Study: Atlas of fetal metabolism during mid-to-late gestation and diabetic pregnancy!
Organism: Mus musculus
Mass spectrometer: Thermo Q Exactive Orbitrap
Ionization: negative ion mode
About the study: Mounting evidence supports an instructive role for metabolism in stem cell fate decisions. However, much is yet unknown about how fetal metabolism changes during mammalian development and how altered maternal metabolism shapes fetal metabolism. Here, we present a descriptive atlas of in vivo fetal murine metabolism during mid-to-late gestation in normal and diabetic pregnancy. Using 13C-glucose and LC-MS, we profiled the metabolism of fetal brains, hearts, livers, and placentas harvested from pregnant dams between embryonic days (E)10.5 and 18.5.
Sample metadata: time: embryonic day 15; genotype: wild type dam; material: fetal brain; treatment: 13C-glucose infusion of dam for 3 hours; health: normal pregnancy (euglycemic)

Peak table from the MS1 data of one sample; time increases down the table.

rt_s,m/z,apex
265,199.096,2.0e4
265,200.002,1.6e4
268,207.076,1.4e5
268,169.016,9.9e4
268,342.012,4.7e4
268,132.090,4.4e4
268,196.072,4.2e4
268,130.106,4.2e4
268,173.983,3.8e4
268,153.000,3.7e4
268,197.021,3.4e4
268,343.062,3.2e4
268,370.091,3.1e4
268,324.165,3.1e4
268,393.071,3.0e4
268,230.985,2.1e4
268,132.047,1.9e4
268,159.076,1.8e4
268,230.113,1.7e4
268,256.093,1.7e4
271,130.126,1.2e5
271,308.072,9.2e4
271,161.044,6.9e4
271,301.999,6.5e4
271,411.126,6.1e4
271,131.044,5.1e4
271,152.050,4.6e4
271,131.083,3.9e4
271,264.073,3.6e4
271,130.066,3.2e4
271,149.043,3.1e4
271,150.016,2.9e4
271,363.089,2.5e4
271,205.089,2.5e4
271,142.086,2.2e4
271,114.957,1.9e4
271,118.021,1.7e4
275,158.117,1.7e5
275,235.953,1.4e5
275,130.069,1.3e5
275,146.964,1.1e5
275,182.935,1.1e5
275,280.078,1.1e5
275,322.113,1.0e5
275,182.988,9.5e4
275,270.101,6.8e4
275,130.081,6.7e4
275,130.104,6.1e4
275,283.088,4.1e4
275,273.075,3.8e4
275,184.932,3.7e4
275,130.093,3.4e4
275,182.974,3.4e4
275,220.118,3.3e4
275,300.119,3.1e4
275,309.067,2.7e4
275,282.084,2.6e4
275,128.018,2.5e4
275,185.092,2.4e4
275,160.948,2.1e4
275,267.083,2.1e4
275,166.065,2.0e4
275,179.065,1.8e4
278,264.108,1.6e5
278,236.004,1.3e5
278,281.098,8.8e4
278,348.090,5.8e4
278,253.030,3.1e4
278,158.081,2.9e4
278,142.995,2.8e4
278,447.208,2.7e4
278,386.119,2.6e4
278,444.197,2.6e4
278,350.097,2.5e4
278,182.048,2.4e4
278,272.108,2.0e4
278,201.112,2.0e4
278,286.090,1.8e4
278,122.031,1.7e4
281,202.107,1.8e5
281,130.101,1.3e5
281,130.081,8.5e4
281,176.055,7.4e4
281,130.124,5.6e4
281,250.067,5.3e4
281,184.893,3.7e4
281,128.049,2.4e4
281,102.063,2.2e4
281,127.995,2.2e4
281,130.096,2.1e4
281,130.078,1.9e4
281,388.135,1.6e4
281,215.103,1.6e4
284,156.012,2.0e5
284,253.049,1.2e5
284,280.085,6.3e4
284,127.050,3.8e4
284,184.986,3.6e4
284,189.087,3.4e4
284,284.081,3.4e4
